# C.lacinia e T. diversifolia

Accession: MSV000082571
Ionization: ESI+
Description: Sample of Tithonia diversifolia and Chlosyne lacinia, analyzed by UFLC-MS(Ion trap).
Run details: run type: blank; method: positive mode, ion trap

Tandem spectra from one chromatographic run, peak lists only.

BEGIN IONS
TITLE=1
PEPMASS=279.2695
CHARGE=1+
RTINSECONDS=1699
149.149 24
162.089 4
194.069 3
201.105 9
205.105 19
216.179 2
219.132 100
258.179 2
262.023 3
END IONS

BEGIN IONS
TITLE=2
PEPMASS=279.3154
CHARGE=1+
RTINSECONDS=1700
149.133 44
167.144 2
170.992 3
174.148 5
201.118 11
204.783 3
205.140 15
219.131 100
233.211 2
243.305 7
261.298 7
END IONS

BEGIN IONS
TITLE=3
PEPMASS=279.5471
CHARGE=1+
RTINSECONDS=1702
149.109 26
194.054 2
201.150 7
205.112 10
219.145 100
220.992 3
END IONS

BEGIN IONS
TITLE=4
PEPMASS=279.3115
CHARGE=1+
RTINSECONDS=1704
149.109 77
167.055 3
201.094 28
205.119 7
219.143 100
233.233 4
END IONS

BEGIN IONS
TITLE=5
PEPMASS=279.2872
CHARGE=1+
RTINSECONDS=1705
149.067 25
191.123 3
201.136 16
204.893 11
205.183 20
219.108 100
222.180 2
260.211 5
END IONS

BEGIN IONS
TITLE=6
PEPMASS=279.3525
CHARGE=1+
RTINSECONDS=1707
137.180 4
149.134 41
201.101 30
205.179 17
219.142 100
END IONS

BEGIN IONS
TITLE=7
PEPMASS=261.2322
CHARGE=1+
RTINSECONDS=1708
168.930 6
187.148 5
199.086 13
201.185 17
202.242 11
203.180 3
215.179 55
218.179 11
225.180 3
243.161 100
END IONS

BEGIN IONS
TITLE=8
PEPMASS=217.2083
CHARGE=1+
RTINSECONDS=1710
175.030 100
175.975 61
176.992 13
193.023 23
198.834 9
END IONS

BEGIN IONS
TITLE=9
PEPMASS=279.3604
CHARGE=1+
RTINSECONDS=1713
149.125 32
167.117 2
194.086 5
201.196 11
205.136 13
219.127 100
221.010 3
243.211 6
261.129 4
END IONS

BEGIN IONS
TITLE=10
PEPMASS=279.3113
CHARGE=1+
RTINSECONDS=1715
149.142 37
159.179 4
167.149 3
190.867 2
201.104 28
205.135 36
219.120 100
220.279 6
221.148 3
229.179 7
235.086 5
238.023 3
252.867 3
END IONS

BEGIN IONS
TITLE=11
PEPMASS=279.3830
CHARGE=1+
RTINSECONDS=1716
141.023 2
149.128 61
167.117 4
201.109 13
205.163 28
219.103 100
233.086 3
235.023 3
261.086 3
END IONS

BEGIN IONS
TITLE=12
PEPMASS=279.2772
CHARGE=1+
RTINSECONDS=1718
149.126 40
201.140 23
205.123 15
219.145 100
END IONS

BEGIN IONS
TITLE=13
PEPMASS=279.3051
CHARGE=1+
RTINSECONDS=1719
149.079 42
173.125 5
194.148 3
201.118 19
205.077 35
219.142 100
238.273 4
END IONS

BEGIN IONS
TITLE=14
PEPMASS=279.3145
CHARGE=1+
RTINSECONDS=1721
149.098 32
201.247 3
205.147 20
219.127 100
223.117 3
233.225 4
END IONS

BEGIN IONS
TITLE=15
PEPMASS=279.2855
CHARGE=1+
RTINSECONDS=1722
149.118 50
167.098 5
178.804 10
191.057 4
194.165 6
201.123 22
205.113 38
219.125 100
222.180 7
233.023 4
END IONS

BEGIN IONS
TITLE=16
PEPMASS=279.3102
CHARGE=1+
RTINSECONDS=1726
149.153 27
201.074 6
202.148 2
205.170 14
219.139 100
222.023 4
261.117 6
END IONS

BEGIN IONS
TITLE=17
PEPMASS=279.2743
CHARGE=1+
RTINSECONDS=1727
149.112 34
190.179 2
201.039 5
205.148 35
211.023 3
218.086 3
219.139 100
233.157 7
234.866 2
251.086 4
END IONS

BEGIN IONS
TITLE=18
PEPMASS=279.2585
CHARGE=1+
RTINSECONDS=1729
149.111 31
201.135 11
204.759 3
205.156 10
211.023 3
219.109 100
222.179 2
223.180 4
237.117 5
END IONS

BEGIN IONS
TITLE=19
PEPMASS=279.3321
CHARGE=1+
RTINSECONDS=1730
81.117 2
134.086 3
149.140 27
201.111 23
205.045 19
209.117 2
219.108 100
220.148 4
233.112 4
237.804 3
261.179 2
END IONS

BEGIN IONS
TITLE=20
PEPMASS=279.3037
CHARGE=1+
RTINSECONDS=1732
135.110 4
149.102 91
167.086 3
201.030 8
201.234 12
205.183 35
219.169 100
225.241 4
260.211 7
261.244 16
END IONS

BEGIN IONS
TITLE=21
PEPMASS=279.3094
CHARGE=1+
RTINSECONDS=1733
149.151 32
201.115 26
205.144 9
219.126 100
222.242 2
261.023 4
END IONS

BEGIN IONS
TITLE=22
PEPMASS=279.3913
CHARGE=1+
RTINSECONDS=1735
149.113 49
167.054 2
201.166 20
204.213 5
205.150 23
219.139 100
223.113 9
233.159 5
234.086 2
238.023 4
242.086 2
256.961 3
END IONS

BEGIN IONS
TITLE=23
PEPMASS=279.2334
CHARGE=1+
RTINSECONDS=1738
149.115 49
191.059 2
201.130 16
205.017 8
205.227 4
209.117 4
219.116 100
220.211 4
233.146 5
249.117 3
250.945 3
251.961 6
END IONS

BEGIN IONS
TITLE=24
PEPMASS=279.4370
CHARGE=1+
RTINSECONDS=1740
149.124 26
194.086 2
201.081 14
204.767 10
205.098 11
219.162 100
242.970 2
250.961 4
END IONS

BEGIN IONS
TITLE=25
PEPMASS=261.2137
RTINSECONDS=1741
125.055 11
143.180 6
159.148 25
161.117 4
173.200 21
201.203 26
203.124 13
205.148 11
215.137 54
217.200 19
219.117 11
243.147 100
END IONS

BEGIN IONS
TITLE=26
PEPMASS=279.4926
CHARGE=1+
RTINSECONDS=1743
149.085 23
201.107 23
205.070 13
219.113 100
END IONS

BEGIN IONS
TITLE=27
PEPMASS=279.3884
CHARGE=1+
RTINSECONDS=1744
149.134 25
201.117 18
205.154 9
219.121 100
242.836 3
END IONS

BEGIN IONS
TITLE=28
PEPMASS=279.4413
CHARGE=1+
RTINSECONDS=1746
149.137 24
173.206 6
201.084 13
205.106 17
219.131 100
223.086 3
256.024 2
END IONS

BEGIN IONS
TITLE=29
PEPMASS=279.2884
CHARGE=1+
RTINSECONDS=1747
149.124 41
201.169 13
205.104 30
219.113 100
225.148 4
233.101 3
250.179 3
END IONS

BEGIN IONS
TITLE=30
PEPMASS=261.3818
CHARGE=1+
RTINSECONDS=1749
182.210 9
187.241 7
192.958 5
199.100 54
201.100 10
215.207 54
225.241 3
243.144 100
243.284 22
244.929 16
END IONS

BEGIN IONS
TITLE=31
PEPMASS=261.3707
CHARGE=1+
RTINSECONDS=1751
153.116 4
187.179 4
192.992 8
205.086 22
215.118 100
225.209 5
243.207 22
END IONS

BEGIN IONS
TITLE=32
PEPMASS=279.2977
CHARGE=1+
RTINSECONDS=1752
149.115 35
177.086 3
201.126 19
205.120 32
219.143 100
END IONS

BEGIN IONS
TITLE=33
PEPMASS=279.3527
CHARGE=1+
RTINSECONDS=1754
149.118 31
167.121 7
190.995 4
201.072 13
204.807 2
205.095 18
205.238 4
219.124 100
221.179 9
243.242 4
END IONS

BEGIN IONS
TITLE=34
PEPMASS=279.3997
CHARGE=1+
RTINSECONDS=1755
149.136 59
167.148 3
201.153 7
205.082 18
219.168 100
221.054 2
232.866 3
243.179 3
268.929 2
END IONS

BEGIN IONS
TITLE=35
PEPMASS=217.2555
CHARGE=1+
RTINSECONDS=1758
175.023 100
176.038 74
193.085 32
END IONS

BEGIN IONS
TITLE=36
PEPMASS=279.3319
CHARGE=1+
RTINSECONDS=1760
149.126 16
151.023 3
201.101 17
201.195 3
205.228 6
219.114 100
242.929 7
251.086 3
253.930 2
262.117 3
END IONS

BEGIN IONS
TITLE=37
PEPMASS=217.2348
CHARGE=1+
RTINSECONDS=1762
175.074 24
176.148 47
177.025 100
197.054 20
END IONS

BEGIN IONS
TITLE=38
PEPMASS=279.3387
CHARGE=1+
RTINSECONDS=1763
149.104 27
201.221 12
205.148 23
207.085 3
219.129 100
256.001 6
END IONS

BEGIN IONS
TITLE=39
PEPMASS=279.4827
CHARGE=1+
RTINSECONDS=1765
149.132 33
149.992 3
167.148 4
194.117 3
201.118 16
205.133 24
219.149 100
239.118 3
267.118 5
END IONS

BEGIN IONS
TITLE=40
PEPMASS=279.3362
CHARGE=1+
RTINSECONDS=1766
149.121 62
173.086 5
194.040 5
201.038 15
204.769 8
205.107 29
210.992 4
215.273 4
219.124 100
222.223 4
223.143 8
233.166 4
238.086 6
END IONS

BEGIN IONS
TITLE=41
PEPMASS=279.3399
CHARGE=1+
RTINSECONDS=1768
149.132 14
173.024 3
201.087 11
204.950 9
205.168 13
219.116 100
221.168 3
222.273 2
END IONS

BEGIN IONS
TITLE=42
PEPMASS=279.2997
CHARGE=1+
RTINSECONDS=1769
149.156 32
171.117 2
201.148 16
205.185 18
219.136 100
END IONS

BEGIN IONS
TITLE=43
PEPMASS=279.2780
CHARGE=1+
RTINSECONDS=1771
149.113 37
191.151 8
201.137 26
204.757 4
205.090 31
219.125 100
257.273 3
261.179 5
262.242 6
END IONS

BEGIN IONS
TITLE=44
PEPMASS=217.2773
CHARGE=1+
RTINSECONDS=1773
148.114 13
148.960 22
175.143 82
176.054 100
176.992 88
183.086 41
END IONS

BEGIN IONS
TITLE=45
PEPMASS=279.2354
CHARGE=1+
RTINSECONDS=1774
149.099 47
167.085 4
173.179 2
201.109 14
205.117 25
210.952 3
219.078 100
232.180 3
233.148 3
261.179 2
END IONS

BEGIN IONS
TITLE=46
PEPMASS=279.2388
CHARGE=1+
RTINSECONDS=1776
149.105 67
201.102 35
205.126 22
212.148 3
219.133 100
221.148 4
223.117 3
243.254 8
247.179 4
261.165 13
END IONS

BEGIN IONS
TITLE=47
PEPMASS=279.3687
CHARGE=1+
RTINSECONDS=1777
149.143 47
187.194 5
193.967 5
201.138 23
205.133 10
209.180 6
211.023 4
219.128 100
220.961 2
233.144 11
234.180 3
237.210 2
244.117 4
END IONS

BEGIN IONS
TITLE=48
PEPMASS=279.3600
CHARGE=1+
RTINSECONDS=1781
149.156 38
184.898 3
201.111 20
205.110 19
219.121 100
251.121 3
END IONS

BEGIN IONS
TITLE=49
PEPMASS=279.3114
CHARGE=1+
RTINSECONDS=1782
149.083 25
194.117 2
201.127 14
205.121 12
219.118 100
232.929 4
242.856 2
257.992 6
END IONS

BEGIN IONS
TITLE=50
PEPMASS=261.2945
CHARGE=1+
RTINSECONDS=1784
151.117 59
155.117 10
176.179 39
197.148 37
200.993 25
201.195 15
215.175 100
219.210 5
219.960 12
225.218 11
242.304 50
243.237 82
END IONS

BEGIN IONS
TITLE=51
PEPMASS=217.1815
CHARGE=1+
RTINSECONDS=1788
134.142 5
152.085 41
160.179 88
171.085 55
175.051 100
175.929 21
192.910 61
END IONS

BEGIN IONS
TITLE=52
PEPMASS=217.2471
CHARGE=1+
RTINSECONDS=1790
152.179 65
188.241 28
193.900 100
201.054 24
END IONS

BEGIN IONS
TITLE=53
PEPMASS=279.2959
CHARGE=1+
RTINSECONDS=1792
149.118 53
167.038 8
194.117 4
201.066 15
205.048 21
211.023 3
219.088 100
236.991 2
250.993 3
END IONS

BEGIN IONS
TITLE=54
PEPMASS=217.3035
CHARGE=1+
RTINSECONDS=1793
172.117 52
176.020 100
177.082 21
199.178 24
END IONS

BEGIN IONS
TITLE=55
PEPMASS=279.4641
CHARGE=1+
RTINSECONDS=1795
149.120 21
150.116 3
201.205 6
205.061 24
205.211 5
211.037 18
219.149 100
221.054 5
223.117 6
END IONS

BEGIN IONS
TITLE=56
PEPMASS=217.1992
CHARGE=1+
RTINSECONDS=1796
151.928 17
175.014 100
175.992 44
197.993 26
END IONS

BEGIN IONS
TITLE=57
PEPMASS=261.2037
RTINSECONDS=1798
155.176 4
159.079 62
179.055 22
192.991 13
197.127 22
199.238 30
215.181 35
217.117 100
225.086 14
233.117 36
242.148 9
243.284 64
END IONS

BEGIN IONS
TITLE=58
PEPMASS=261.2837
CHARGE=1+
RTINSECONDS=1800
176.086 19
185.179 12
199.180 22
201.232 50
203.081 44
215.121 81
221.992 22
225.148 19
242.210 7
243.176 100
END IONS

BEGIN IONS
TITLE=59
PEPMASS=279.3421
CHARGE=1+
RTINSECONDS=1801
149.139 22
201.132 9
204.843 6
205.162 21
210.929 2
219.112 100
END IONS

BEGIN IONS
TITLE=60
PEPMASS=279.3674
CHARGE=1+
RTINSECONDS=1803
149.086 17
191.144 5
201.111 25
205.135 21
211.086 3
219.105 100
237.942 3
251.148 4
END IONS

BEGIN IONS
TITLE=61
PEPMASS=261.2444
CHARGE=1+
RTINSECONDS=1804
169.180 11
173.148 35
176.117 21
201.115 43
215.181 100
219.211 10
225.211 47
242.211 20
243.150 86
END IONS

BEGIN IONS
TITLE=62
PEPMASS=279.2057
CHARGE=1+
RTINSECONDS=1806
149.115 37
193.996 2
201.063 16
201.221 2
204.840 4
205.138 23
219.109 100
225.898 2
243.112 2
260.930 3
END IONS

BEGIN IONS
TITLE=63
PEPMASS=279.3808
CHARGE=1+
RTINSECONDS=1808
149.140 28
201.120 16
204.023 3
205.041 10
219.117 100
240.898 2
261.180 4
END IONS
